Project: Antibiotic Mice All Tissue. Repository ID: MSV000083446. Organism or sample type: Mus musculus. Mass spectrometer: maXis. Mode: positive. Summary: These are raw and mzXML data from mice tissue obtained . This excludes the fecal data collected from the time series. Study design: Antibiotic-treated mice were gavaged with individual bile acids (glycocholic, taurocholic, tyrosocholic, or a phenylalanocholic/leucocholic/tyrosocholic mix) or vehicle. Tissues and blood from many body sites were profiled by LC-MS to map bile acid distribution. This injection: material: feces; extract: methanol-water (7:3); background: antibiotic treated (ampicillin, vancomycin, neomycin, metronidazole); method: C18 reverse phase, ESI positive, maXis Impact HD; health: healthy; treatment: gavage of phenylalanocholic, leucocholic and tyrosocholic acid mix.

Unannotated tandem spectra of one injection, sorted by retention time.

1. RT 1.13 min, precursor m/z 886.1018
676.1266 5
670.9981 5
644.0179 13
559.1451 5
556.2108 5
522.2248 5
478.1696 6
267.0732 14
266.0773 8
265.0804 100
240.1050 5
204.0767 5
169.0612 5
149.0317 12

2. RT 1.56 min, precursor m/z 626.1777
624.0326 44
623.0297 100
622.0126 7
559.0464 7
558.0153 6
542.0045 12
541.0142 6
540.0085 9
534.9645 6
477.9862 9
476.9980 9
470.0793 6
456.9896 7
432.0709 6
353.0402 7
333.9549 8
329.9632 6
311.9533 8
292.9198 7
274.9391 6
262.9789 7
205.0981 6
138.0592 6
111.0264 7
106.0509 6
106.0247 5

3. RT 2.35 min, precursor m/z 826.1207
623.0481 14
622.0331 100
528.1989 5
464.9040 5
367.1543 6
366.1480 10
366.1014 6
318.1121 7
274.0936 10
262.1114 5
256.0842 6
206.0886 5
205.0974 27
204.0786 10
189.0743 13
189.0445 5
188.0693 76
186.0739 7
180.0828 7
163.0519 5
159.0827 5
140.0644 5
126.0556 8
120.0816 6

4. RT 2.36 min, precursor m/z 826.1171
623.0266 22
622.0273 100
621.9232 4
539.9968 4
536.5743 5
528.1979 3
392.0861 4
367.1414 5
284.1349 3
233.0953 4
231.0713 3
230.1105 4
213.1256 5
206.1026 5
205.0945 18
205.0618 4
204.0879 19
197.0413 4
196.0643 5
190.0741 6
189.0703 12
188.0670 51
173.0448 4
159.0930 4
156.0727 4
146.0629 5
138.0543 5
132.0806 4

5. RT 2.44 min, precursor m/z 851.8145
836.9994 5
690.2423 9
454.1488 6
368.1743 5
367.1430 20
366.1405 56
347.1721 5
334.1027 6
292.1026 32
277.0667 5
275.0968 5
274.0904 100
229.1506 17
215.0546 5
206.1103 5
205.0885 6
204.0846 59
168.0675 9
168.0408 5
167.0300 7
159.1167 4
138.0563 9
136.0416 6
130.0579 5
127.8283 5
121.0270 5
116.0702 8
97.0297 5

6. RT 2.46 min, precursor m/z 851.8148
690.2417 8
657.2335 15
625.2637 5
622.0287 4
528.1999 9
434.2087 4
367.1425 8
366.1395 45
339.2120 4
317.1904 4
295.1092 4
293.1054 10
292.0989 38
275.1041 9
274.0921 100
230.1548 8
229.1527 22
215.0593 5
205.0912 11
204.0853 44
187.0719 4
186.0795 4
169.0712 5
168.0643 4
163.0416 4
145.0489 5
138.0537 11
126.0528 7

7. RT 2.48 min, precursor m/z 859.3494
852.2969 3
705.3423 14
704.3456 47
690.2418 5
532.2626 9
529.1855 3
528.1907 14
502.2559 3
501.2590 4
454.7136 3
454.2152 9
431.2015 4
367.1404 7
366.1381 41
325.1123 14
292.1009 5
274.1410 5
274.0904 15
205.0972 5
204.0862 100
186.0752 6
173.0925 13
168.0639 7
163.0590 48
145.0483 13
138.0546 9
127.0375 6
85.0294 3

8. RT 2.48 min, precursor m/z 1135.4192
1081.7191 7
1078.4327 6
820.3267 5
819.2793 6
690.2342 5
659.2151 6
658.2255 13
657.2314 46
657.1300 6
558.2558 5
528.2009 12
454.1510 17
389.1976 5
367.1373 8
366.1382 79
366.0868 6
293.1164 5
292.1020 93
275.0908 11
274.0920 100
265.0924 5
256.0758 5
215.0517 8
205.0856 8
204.0862 40
197.0433 9
186.0784 6
168.0620 6

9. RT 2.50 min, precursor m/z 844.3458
706.3524 9
705.3466 12
704.3491 29
661.2163 4
533.2540 4
532.2625 15
529.2014 4
528.1914 11
454.2098 7
431.1957 5
368.1169 5
367.1418 8
366.1376 36
366.0812 4
325.1163 13
295.1058 9
274.1420 7
205.0878 13
204.0862 100
204.0434 5
186.0720 6
175.0652 4
173.0908 16
168.0634 6
164.0645 6
163.0589 43
145.0488 5
144.0638 4

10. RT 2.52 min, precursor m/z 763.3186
706.3604 4
705.3436 12
704.3449 47
704.2476 4
535.2519 4
533.2663 6
532.2635 14
528.1957 5
501.2733 12
454.2110 4
431.2131 4
407.1669 4
366.1376 15
329.1757 4
295.1024 12
274.1338 16
241.0712 6
205.0883 11
204.0858 100
186.0755 10
174.0905 4
173.0938 29
168.0663 13
163.0599 41
145.0487 9
144.0670 5
138.0535 13
115.0354 4

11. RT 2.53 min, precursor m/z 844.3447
706.3522 6
705.3387 17
704.3491 64
616.2560 6
535.7391 5
533.2578 8
532.2477 7
528.1980 10
501.2634 17
497.1396 5
454.7223 6
454.2222 8
367.1404 7
366.1409 19
325.1114 12
295.1007 16
274.1358 6
205.0797 7
204.0856 100
186.0786 9
173.0939 29
168.0683 11
163.0598 43
145.0493 13
138.0590 12
127.0424 6
126.0570 9
85.0287 5

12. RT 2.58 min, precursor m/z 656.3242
653.2603 10
577.2133 7
505.0408 6
488.0642 7
437.7012 6
385.1044 6
384.1844 6
384.1458 11
313.1707 13
309.1379 6
298.1333 6
256.0583 6
251.1396 6
218.0458 8
215.1401 46
204.0855 6
188.1394 24
187.1421 100
186.0754 7
166.0471 6
163.0391 6
145.0534 7
138.0556 8
126.0544 7
125.0233 7
104.0472 6
86.0951 6
85.0216 6

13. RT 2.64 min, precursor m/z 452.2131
292.1330 8
277.1519 8
273.0457 5
247.1135 6
245.0892 5
238.0750 6
234.9925 7
232.0652 5
214.1287 14
213.1203 100
213.0540 8
207.0978 6
199.0686 10
187.0824 6
182.0808 6
181.0974 9
177.0561 8
175.1214 10
167.0803 7
136.0754 17
130.0635 11
129.0667 7
120.0644 6
117.0755 14
98.0552 6
95.0557 6
84.0778 6
84.0326 9

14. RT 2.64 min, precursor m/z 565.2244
476.1820 4
475.1877 11
432.1464 4
423.1989 4
403.1883 4
385.1571 8
385.1234 6
367.1563 8
349.1395 13
333.1264 4
332.1249 5
326.1735 4
305.1495 6
287.1350 9
273.0819 4
251.1467 4
242.1167 5
237.1189 5
223.1073 9
213.1223 4
205.1057 4
197.1258 27
195.1101 11
151.1182 6
135.1002 14
134.0966 100
127.0432 7
85.0281 4

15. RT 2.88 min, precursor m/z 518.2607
319.0912 5
312.1871 9
311.1790 12
310.1761 33
275.1444 6
265.1545 6
234.0770 6
227.0869 6
215.1262 8
213.1218 100
210.0970 13
209.0916 56
199.0549 5
197.1250 7
196.1130 7
195.1107 14
194.0953 7
189.0822 5
184.0734 7
181.0973 33
177.0502 7
167.1228 8
146.0594 10
126.0471 7
116.0728 10
112.0495 6
110.0725 6
98.0582 8

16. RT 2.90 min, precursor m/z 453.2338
453.2351 100
411.2199 28
410.2484 7
409.2489 21
366.2014 20
365.2200 18
349.1893 7
348.1894 25
330.3633 6
328.1325 8
324.1844 12
304.2046 22
282.1426 7
264.1648 10
261.1583 10
239.1293 6
238.1626 9
214.0816 7
201.0902 7
189.0694 8
187.0914 6
185.0512 6
179.1185 11
178.1238 8
177.0916 11
169.0547 7
162.0530 12
160.0357 9

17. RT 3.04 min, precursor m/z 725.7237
471.1098 4
452.1426 4
444.1440 4
408.1430 4
378.1083 5
331.1167 4
329.0718 5
306.1472 4
299.1021 4
298.0962 4
207.0680 6
191.0552 6
175.1181 6
160.0577 4
156.1068 5
146.1025 4
145.1064 12
144.1003 100
133.0643 5
127.0309 7
126.0905 10
118.0874 20
101.0804 7
100.1140 17
100.0766 48
95.0562 5
83.0498 7
82.0675 4

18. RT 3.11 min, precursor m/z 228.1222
220.0900 4
196.0734 10
184.0951 12
183.0907 100
182.0826 6
170.0820 5
169.0732 4
168.0595 6
155.0581 5
146.0514 7
142.0620 9
132.0801 5
129.0741 5
115.0537 36
103.0490 5
95.0546 5

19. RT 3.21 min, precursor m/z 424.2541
330.2093 5
311.0809 5
277.0524 5
236.1388 9
226.0362 4
225.0941 9
217.0913 7
216.0840 4
213.1033 7
212.0992 5
208.1451 5
208.0609 5
201.0709 4
195.1122 8
181.0502 7
178.0844 13
173.1310 7
173.1081 7
167.1227 6
151.0510 5
134.0952 11
124.0370 5
123.0562 100
116.0731 6
114.0594 4
112.0512 5
110.0679 7
95.0566 14

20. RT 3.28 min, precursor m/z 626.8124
625.0275 6
624.0454 41
623.2988 6
623.0386 17
571.3087 20
567.2054 8
541.1482 7
505.1243 6
371.1928 8
329.1490 5
300.1518 51
300.1163 6
274.1398 12
264.1052 6
255.1301 10
250.1350 6
213.1241 12
213.0769 6
209.1252 5
206.0778 13
188.1201 6
187.1056 100
187.0708 19
181.0492 7
177.0540 10
159.0767 22
147.0798 6
104.0523 8

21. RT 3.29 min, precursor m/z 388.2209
374.1766 6
341.1683 8
249.0819 6
229.1522 6
228.0630 34
227.1248 6
227.1004 8
213.1257 7
213.0997 8
208.0703 10
207.0643 100
206.0787 7
199.1025 8
195.0929 15
189.1084 6
176.0432 14
175.1185 7
175.0383 59
158.0443 9
157.1313 7
156.0777 9
147.0443 12
124.0378 8
120.0833 7
116.0681 6
110.0715 12
105.0334 7
86.0974 17

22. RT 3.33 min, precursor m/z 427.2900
410.1837 5
309.0823 4
245.1299 3
235.1477 3
216.1424 4
215.1374 23
210.0565 3
206.0970 4
197.0955 3
186.1621 3
185.1652 7
185.0785 7
184.0727 100
183.0796 4
182.0797 4
163.0131 3
158.0934 3
146.0663 3
135.0765 4
125.0952 5
124.9992 6
117.0766 3
109.0326 3
106.0688 3
105.1113 3
104.1060 20
87.0951 4
86.0965 20

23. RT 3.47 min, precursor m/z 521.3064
519.2523 10
512.3049 10
473.2831 19
385.7216 11
360.1964 23
301.1821 9
298.1761 16
272.1619 15
266.1481 13
245.0650 10
215.1380 18
211.1427 9
197.1283 27
186.1305 15
185.1273 100
185.0933 50
177.0542 27
175.1174 10
169.1330 48
167.0744 10
159.0775 14
158.1397 11
158.0983 10
157.1335 68
157.0991 23
145.0252 17
136.0660 9
86.0997 10

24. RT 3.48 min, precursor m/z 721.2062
442.2241 6
421.1880 5
352.1335 7
352.0954 8
335.0975 6
334.0872 19
316.0831 30
310.1725 6
270.0883 8
243.0962 8
227.0849 10
213.1239 8
209.0619 16
208.0613 74
208.0340 9
204.0605 11
191.0501 11
190.0488 100
172.0398 9
163.0587 13
162.0563 80
156.0016 6
152.0657 6
127.0366 11
116.0696 12
111.0414 6
109.0252 8
102.0388 6

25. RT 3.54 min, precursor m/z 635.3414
621.3196 12
470.2241 10
459.2090 11
440.2210 10
374.2091 26
323.1589 44
313.1784 20
295.1682 33
293.1485 16
279.1342 14
264.1454 25
263.1384 100
253.1579 12
251.1422 10
228.1372 15
227.1392 93
216.1458 10
215.1403 10
213.1253 23
199.1451 69
187.1435 16
183.1436 10
177.0537 11
136.0734 13
121.0871 14
120.0832 43
116.0695 20
110.0725 11

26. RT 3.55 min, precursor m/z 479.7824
426.1948 9
425.2122 16
396.1911 12
395.1820 7
381.1788 7
333.2230 8
319.1409 7
291.1945 8
274.1150 7
223.1094 9
219.1084 11
215.1378 62
213.1540 9
213.1327 7
213.0889 7
209.0777 9
187.1423 100
187.0714 10
185.1642 20
185.0933 7
184.0743 8
175.1193 11
159.0916 9
156.0827 7
141.1010 7
136.0738 12
116.0716 9
86.0971 8

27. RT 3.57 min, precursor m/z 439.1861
394.1584 9
324.0918 13
323.0908 99
298.1177 9
297.1122 13
296.1031 14
292.0640 12
291.0620 44
282.0922 14
265.0826 20
263.0713 14
257.0641 9
256.0614 29
234.0734 9
220.1457 11
215.1310 10
207.0920 10
202.0605 12
201.0565 76
184.0713 100
147.0450 23
145.0278 20
137.0548 10
136.0730 12
132.0676 9
104.1054 11
102.0584 11
95.0596 9

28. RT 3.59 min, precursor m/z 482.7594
472.2518 5
467.2196 7
425.2206 5
373.1983 5
322.2120 43
310.1992 5
309.1973 12
308.1963 100
292.1740 6
291.1724 13
290.1847 13
258.1358 5
251.1479 4
248.1319 7
237.1242 13
234.1115 8
226.1192 7
221.1024 12
220.0966 42
215.1376 30
188.1470 15
187.1439 64
178.0548 12
177.0535 74
163.0404 13
147.0448 4
145.0307 6
143.1156 4

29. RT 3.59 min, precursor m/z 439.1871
422.1594 7
323.0918 13
295.2182 6
294.2140 17
291.0651 16
277.1987 12
263.0679 6
257.0773 8
256.0629 10
244.1341 6
223.1370 7
220.1443 6
207.1207 18
206.1181 75
204.1025 9
202.0565 11
201.0563 26
197.1292 9
184.0737 32
178.0597 6
177.0571 8
158.0546 6
148.1210 5
148.0481 9
147.0424 100
119.0480 20
107.0494 12
104.1086 8

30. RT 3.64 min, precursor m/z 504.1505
501.3018 3
415.2235 3
331.2065 4
270.0764 3
245.1485 16
245.1219 3
238.1678 3
233.1594 3
211.1446 5
209.0636 3
208.0615 12
207.0553 5
191.0515 5
190.0474 18
188.0737 4
177.0533 4
166.1034 4
164.0624 3
163.0555 3
162.0538 100
159.0769 3
148.0416 3
146.0644 3
144.0418 3
133.0689 4
132.0693 4
120.0788 4
116.0683 4

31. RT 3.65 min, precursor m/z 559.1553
334.0901 3
316.0858 2
269.1485 4
221.1279 4
209.0635 2
208.0581 14
191.0530 3
190.0485 25
163.0564 9
162.0541 100
157.1357 2
146.0630 4
120.0808 4
116.0706 3
109.0266 3

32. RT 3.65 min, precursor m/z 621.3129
558.0182 34
541.0096 9
540.0055 100
477.9830 45
475.9905 22
455.9879 16
415.9673 11
413.9809 7
395.9719 6
393.9679 19
341.1718 9
331.9522 7
331.1868 10
323.1569 14
313.1776 6
295.1605 19
293.1497 12
289.9415 6
265.1551 9
263.1421 14
251.1357 7
220.1187 13
207.0639 12
190.0441 6
187.1427 9
177.0540 12
120.0798 7
116.0723 20

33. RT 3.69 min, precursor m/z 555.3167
469.0367 6
416.1962 6
398.2026 7
359.2601 6
339.1758 7
320.1911 6
291.1689 7
268.0793 9
262.1366 6
243.1756 8
191.0704 9
190.0484 28
185.0759 6
177.0628 14
164.0741 6
163.0366 15
162.0533 100
155.0836 6
153.0302 7
151.0386 12
145.0408 7
143.0478 6
138.0472 8
136.0557 6
126.0221 6
121.0998 6
109.0317 11
89.0421 7

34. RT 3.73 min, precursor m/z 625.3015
623.0315 44
622.0316 100
621.8789 4
558.0170 5
542.0109 4
541.0074 7
540.0060 24
477.9874 7
475.9859 7
457.9809 4
455.9829 3
415.9768 5
413.9704 9
393.9652 9
349.9522 3
331.9611 3
307.1556 3
274.1207 3
269.9325 5
263.1349 5
222.0967 9
213.1208 3
187.1073 24
177.0571 6
137.0581 3
125.9914 4
120.0811 7
116.0693 8

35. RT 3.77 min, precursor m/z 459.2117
273.1815 3
265.1511 15
239.0831 2
235.0722 2
230.1218 3
229.1227 2
213.1228 3
202.1237 2
201.1236 3
191.0665 2
189.0977 3
179.0575 3
178.0606 8
177.0532 100
175.1119 3
174.0617 2
173.1240 3
164.0691 3
163.0750 2
151.0764 3
149.0617 8
147.0797 2
146.0340 5
145.0280 38
123.0436 6
117.0347 3
116.0696 3

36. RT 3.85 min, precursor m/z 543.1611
300.0809 4
271.0680 3
249.1289 3
239.1755 3
235.1095 4
213.1235 8
211.1459 3
208.0625 3
204.1095 3
203.1218 3
197.1247 4
196.1411 4
192.0710 5
191.0704 4
190.0478 7
177.0501 5
174.0538 31
167.0708 3
162.0516 11
158.0604 3
148.0648 4
147.0647 12
147.0408 5
146.0597 100
145.0288 3
137.0622 3
129.1394 3
128.0498 5

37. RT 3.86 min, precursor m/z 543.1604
541.3354 4
540.2982 3
366.1785 5
269.1247 3
241.1136 3
197.1242 6
193.0658 4
192.0664 13
191.0453 4
190.0427 5
187.0715 4
183.1129 3
177.0603 4
175.0631 5
174.0548 22
174.0199 3
163.0616 3
162.0537 22
148.0443 4
147.0614 9
146.0603 100
129.1386 3
127.0393 4
120.0803 4
116.0699 6
109.1053 4
109.0304 3
86.0942 3

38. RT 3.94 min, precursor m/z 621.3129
558.0150 26
541.0023 8
540.0054 100
477.9899 34
475.9954 14
455.9856 16
415.9728 14
413.9811 13
393.9702 17
359.1788 23
332.1896 8
331.9554 11
331.1865 33
330.1992 7
329.9508 7
313.1761 17
265.1539 7
264.1413 7
263.1383 42
245.1138 6
228.0855 6
220.1158 10
218.1004 46
217.1150 7
177.0556 12
125.9897 7
120.0804 8
116.0713 11

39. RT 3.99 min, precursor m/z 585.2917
585.2956 13
583.3746 3
541.2604 3
396.2471 2
325.1465 3
323.1569 6
296.1648 5
295.1654 14
279.1295 4
276.1725 3
273.1271 3
263.1407 3
251.1371 8
235.1436 3
233.1665 3
233.1335 3
215.1393 3
184.0691 3
181.0955 9
177.0581 8
167.0510 10
166.0499 100
138.0556 11
126.0556 6
122.0610 6
120.0786 3
116.0677 3
108.0440 4

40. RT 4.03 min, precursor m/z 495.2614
349.1325 9
338.2158 7
334.2188 13
300.1220 8
281.0875 7
273.1172 9
269.1498 9
265.0926 12
254.0878 9
236.1423 8
229.1251 10
215.1093 8
211.1466 10
210.1301 12
208.1409 11
206.1324 12
205.1324 100
204.0980 11
184.0727 8
177.0570 7
143.0236 10
136.0702 7
130.0663 8
128.0649 12
120.0851 13
120.0445 43
119.0458 14
109.1024 16

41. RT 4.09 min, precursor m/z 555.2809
512.2556 5
511.2645 10
491.1916 5
471.2240 5
458.2276 6
341.1893 5
311.1759 7
307.1031 5
284.1991 4
274.1918 5
271.1825 6
265.1513 18
265.1169 6
263.1672 6
221.1273 4
215.1332 6
190.0503 5
188.1261 7
178.0501 5
177.0590 7
161.1303 6
151.0897 5
147.0831 7
137.0387 5
136.0400 100
126.0200 5
123.0641 5
83.0522 6

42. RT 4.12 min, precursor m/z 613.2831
536.2260 5
518.2837 6
499.3022 6
498.2861 13
481.2775 6
480.2740 11
463.2665 35
462.2699 100
356.2722 5
338.2572 8
337.2500 48
320.2406 5
319.2431 13
314.1394 5
287.1976 5
241.1947 9
231.1721 5
213.1634 12
213.1181 6
208.0707 7
207.0677 7
187.1488 5
184.0664 12
147.1149 5
126.0284 5
107.0849 7
97.0296 9
96.0787 5

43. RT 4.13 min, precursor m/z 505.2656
331.0756 15
237.0770 7
215.1357 9
214.1253 7
213.1195 12
207.0819 7
204.1373 7
200.1032 7
190.1204 7
187.1356 10
184.1563 8
181.0956 20
178.0586 13
177.0550 26
167.0865 7
161.1100 7
153.0865 10
148.1183 12
146.0578 8
145.0264 14
137.0648 10
135.1124 8
120.0818 100
116.0690 40
103.0527 11
95.0510 8
86.0940 14
83.0584 7

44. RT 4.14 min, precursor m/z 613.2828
611.2097 6
536.2584 6
516.2999 9
498.2881 10
480.2761 8
478.2659 9
463.2702 31
462.2661 100
339.2718 6
338.2530 9
337.2522 22
320.2513 6
319.2379 9
300.1344 6
245.1187 6
244.1280 6
227.1791 8
227.0796 7
217.1278 6
208.0726 8
201.1673 6
192.0546 7
189.0461 7
177.0534 11
147.0424 6
126.0210 18
122.0267 6
110.0689 6

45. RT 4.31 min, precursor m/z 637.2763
373.1284 7
355.1510 4
342.1002 5
341.1790 5
313.1735 6
287.1657 5
278.0662 5
273.1877 5
265.1568 12
263.1400 15
218.0866 5
215.1353 5
207.0634 12
190.0406 6
189.0556 6
187.1440 6
178.0519 10
177.0543 100
175.0384 5
173.0828 5
163.0239 4
159.0738 5
151.0784 8
145.0319 8
137.0950 8
126.0211 7
117.0335 13
116.0718 5

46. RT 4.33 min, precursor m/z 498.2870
463.2717 4
462.2659 7
338.2609 5
337.2483 11
334.1670 4
321.2424 5
319.2321 7
228.1752 4
228.0453 4
227.1776 3
225.1676 4
223.1480 4
208.0605 9
201.1624 4
199.1457 7
187.1039 5
185.0798 10
184.0722 100
177.0525 11
175.1073 6
171.1483 3
171.1196 6
161.1003 5
158.1131 4
156.0817 5
135.1143 4
126.0258 9
121.0984 4

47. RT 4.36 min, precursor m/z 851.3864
487.1534 4
463.1864 12
462.2773 4
443.2140 4
442.2078 21
442.1149 5
441.2012 61
412.1954 19
411.2914 5
411.1903 58
411.1333 4
389.1582 3
341.1653 3
292.1384 3
291.1329 12
266.1572 20
265.1536 93
263.1444 3
261.1249 8
256.2256 3
236.1457 4
235.1459 31
234.1265 3
207.0637 6
178.0580 11
177.0546 100
147.0430 21
145.0328 3

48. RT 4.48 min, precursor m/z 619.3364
558.0204 34
541.0102 7
540.0012 100
477.9853 38
475.9929 21
457.9795 11
455.9903 22
415.9726 16
413.9714 13
393.9741 27
391.9744 11
391.1932 7
363.1919 13
351.9602 10
331.9534 17
291.9339 7
277.2047 8
267.9373 7
265.1286 7
263.1384 9
250.1053 57
207.0622 10
183.9575 7
177.0600 9
168.0021 8
125.9942 8
120.0788 10
116.0711 12

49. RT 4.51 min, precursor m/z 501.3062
359.2582 4
358.2474 3
274.1596 11
273.1594 41
246.1655 27
245.1641 100
239.1793 3
230.1599 4
229.1534 10
223.1540 3
219.1778 3
218.1733 22
217.1688 59
188.1420 5
183.1857 3
177.0544 5
161.0980 4
145.0156 2
134.0952 28
133.0816 3
132.0792 10
130.0552 2
126.0209 3
116.0710 13
107.0873 3
98.0947 16
86.0960 4
84.0798 3

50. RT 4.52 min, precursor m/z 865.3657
865.3669 7
862.3574 8
602.2247 20
601.2158 33
573.2327 7
451.1517 8
440.1934 9
439.1836 8
425.1725 34
424.1602 7
417.1409 9
397.1753 14
385.1223 8
374.2378 7
369.0985 11
310.0766 14
309.0766 14
265.1472 9
213.1241 6
209.0757 7
208.0672 7
207.0660 12
191.0567 7
178.0593 6
177.0553 100
174.0616 9
167.0704 11
116.0681 9

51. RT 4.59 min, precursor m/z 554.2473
554.2434 100
552.2891 5
552.2534 5
536.2393 21
535.2488 5
518.2211 5
411.2773 10
383.2531 5
324.1968 5
298.2017 11
263.1388 9
233.1184 6
227.1046 8
224.1424 5
205.1388 6
199.1487 6
192.0865 6
187.1475 5
184.0727 7
178.0479 9
177.0890 7
177.0558 7
167.0692 5
147.0480 6
145.0276 6
133.1005 5
126.0903 6
116.0716 10
